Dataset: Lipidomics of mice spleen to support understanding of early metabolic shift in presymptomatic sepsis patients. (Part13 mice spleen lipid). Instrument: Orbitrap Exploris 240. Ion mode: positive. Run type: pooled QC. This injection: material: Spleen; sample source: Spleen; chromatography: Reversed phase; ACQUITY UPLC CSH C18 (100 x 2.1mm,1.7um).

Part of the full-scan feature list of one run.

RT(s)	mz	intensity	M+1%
393	723.143	1.2e7	65
393	728.230	5.6e6	60
393	563.074	4.8e6	53
393	651.145	4.7e6	59
394	702.214	3.0e8	66
394	595.137	5.7e7	54
394	667.177	2.7e7	62
394	685.187	1.5e7	63
394	707.169	1.3e7	66
394	744.260	1.3e7	68
397	759.588	8.7e6	46
397	832.585	8.9e6	56
397	764.521	6.8e6	48
398	756.554	1.4e7	47
398	912.197	5.9e6	81
398	882.601	5.3e6	64
398	744.554	1.6e7	49
399	790.537	5.0e6	50
402	766.574	6.6e6	55
403	703.575	3.1e8	44
404	725.557	9.3e6	46
409	806.569	9.8e7	52
413	706.538	3.3e7	44
420	738.647	7.0e6	45
423	832.585	1.4e7	54
424	836.544	1.4e7	54
426	792.590	7.9e6	51
427	858.601	5.6e6	56
431	772.292	1.6e7	67
431	744.260	3.6e8	69
431	667.176	5.1e6	63
433	760.201	6.8e6	73
434	536.165	1.6e7	51
436	887.564	8.3e6	54
437	904.591	3.8e7	52
437	627.535	5.1e6	43
440	782.569	9.1e8	49
440	732.554	8.6e7	43
440	764.523	4.0e7	46
440	202.078	6.5e6	-
440	858.600	5.5e6	48
440	804.551	2.8e7	48
440	820.525	7.6e6	48
445	748.527	5.2e6	51
451	760.201	8.9e7	73
451	908.293	1.1e7	83
451	816.263	9.2e6	81
451	894.277	8.5e6	80
451	873.160	4.9e6	84
451	857.185	4.8e6	77
451	880.262	1.8e7	81
451	705.591	9.7e6	45
453	852.230	6.1e7	82
453	817.194	8.0e6	76
453	836.199	7.2e6	71
453	808.585	1.7e8	54
453	790.538	1.6e7	51
455	812.544	2.7e7	49
455	830.567	5.2e6	50
457	202.078	6.1e6	-
457	758.569	6.8e8	47
459	780.551	2.2e7	48
459	796.525	6.5e6	48
459	790.576	6.1e6	51
460	776.232	5.8e7	74
460	741.195	3.6e7	70
460	669.155	7.0e6	63
460	838.560	5.4e6	52
463	804.264	1.6e7	73
470	700.234	9.1e7	69
470	728.266	4.9e6	63
471	788.544	6.6e6	56
472	852.229	5.7e6	81
473	784.585	1.5e8	50
474	740.522	3.7e7	46
474	834.601	2.4e7	52
474	806.567	7.7e6	47
477	720.554	1.7e7	46
480	793.593	5.4e6	28
482	924.271	1.6e9	87
482	952.301	6.2e7	93
482	930.267	5.8e7	-
482	980.333	5.1e7	87
482	967.319	1.4e7	82
482	792.591	8.2e6	-
482	932.269	6.8e6	-
482	299.062	6.2e6	-
483	947.198	9.2e6	55
483	945.199	8.0e6	-
483	892.231	4.8e6	50
483	815.214	4.7e6	-
483	359.028	6.2e6	40
484	927.268	6.9e8	53
484	202.078	2.1e7	13
484	931.267	2.0e7	-
484	889.232	8.5e6	87
484	355.070	6.9e6	-
484	969.320	6.7e6	55
485	850.251	2.0e7	70
485	966.317	1.5e7	-
485	925.174	8.7e6	90
485	743.174	8.3e6	62
485	924.175	7.9e6	-
485	946.200	7.4e6	-
488	766.538	2.3e7	46
490	908.293	2.3e7	82
490	880.262	2.1e7	-
491	753.613	7.8e7	44
491	894.278	9.2e6	85
491	857.185	8.7e6	75
491	852.230	5.1e7	83
491	817.192	7.3e6	76
491	873.160	6.9e6	80
491	752.607	5.1e6	-
492	818.606	1.6e7	54
493	881.263	1.7e7	84
493	810.601	1.6e7	51
493	716.523	1.1e7	46
494	746.570	6.3e6	53
495	784.585	4.3e7	51
496	766.575	2.3e7	46
498	776.232	9.9e6	71
498	748.528	4.3e7	48
502	700.235	8.2e6	68
509	638.270	5.4e6	56
509	796.585	5.0e6	49
510	742.538	5.7e6	46
512	774.543	8.2e6	51
521	768.590	3.6e7	49
522	954.154	5.5e6	90
524	700.235	6.4e6	64
531	794.606	6.7e7	51
537	1104.171	8.4e6	98
540	724.528	7.5e7	46
540	810.601	4.1e7	51
543	744.590	2.4e7	-
543	731.606	2.3e7	45
545	745.594	1.1e7	-
545	834.601	4.2e7	55
545	1044.204	5.1e6	90
545	891.212	4.8e6	90
550	734.569	9.4e8	45
550	750.543	3.5e7	45
550	1468.132	1.2e7	84
550	756.551	3.9e7	46
550	772.526	8.9e6	47
552	202.078	5.5e6	14
553	820.621	5.0e6	-
554	840.575	6.6e6	51
554	770.605	1.5e7	52
567	760.585	3.9e8	47
567	782.567	1.9e7	48
571	846.311	1.0e7	84
573	818.279	2.6e8	79
573	926.251	8.5e6	82
574	610.184	2.5e7	55
582	538.519	1.5e7	36
582	520.509	1.0e7	37
582	560.502	8.5e6	37
582	768.554	6.2e6	45
584	790.560	5.8e6	53
586	810.601	2.9e8	51
586	792.554	4.1e7	51
586	832.583	1.3e7	50
587	787.604	3.9e7	27
589	786.601	7.7e7	-
590	834.220	3.5e7	77
592	894.187	6.8e7	84
592	836.617	1.7e7	55
592	922.218	1.4e7	82
592	950.249	4.7e6	85
593	936.234	5.9e6	93
610	984.237	2.0e7	98
611	786.601	1.1e8	50
611	1012.268	9.4e6	90
613	718.538	4.9e6	43
614	812.616	8.6e6	49
619	1044.204	1.8e7	99
625	862.251	1.3e7	79
625	774.253	5.2e7	74
629	834.220	1.1e8	80
629	817.193	1.1e7	65
629	359.028	5.0e6	-
629	998.398	4.9e6	-
630	1019.217	5.9e6	-
630	1054.352	2.9e7	97
630	202.078	1.5e7	13
630	718.574	5.7e6	-
631	998.289	9.1e8	95
631	768.554	9.5e7	47
631	1026.320	3.6e7	92
631	965.249	5.8e6	53
632	1020.219	5.6e6	100
632	1040.335	1.0e7	97
633	355.070	4.8e6	32
634	739.552	6.2e6	18
635	663.454	7.8e7	48
635	1398.990	1.6e7	89
635	750.558	7.0e6	65
636	736.543	2.4e8	51
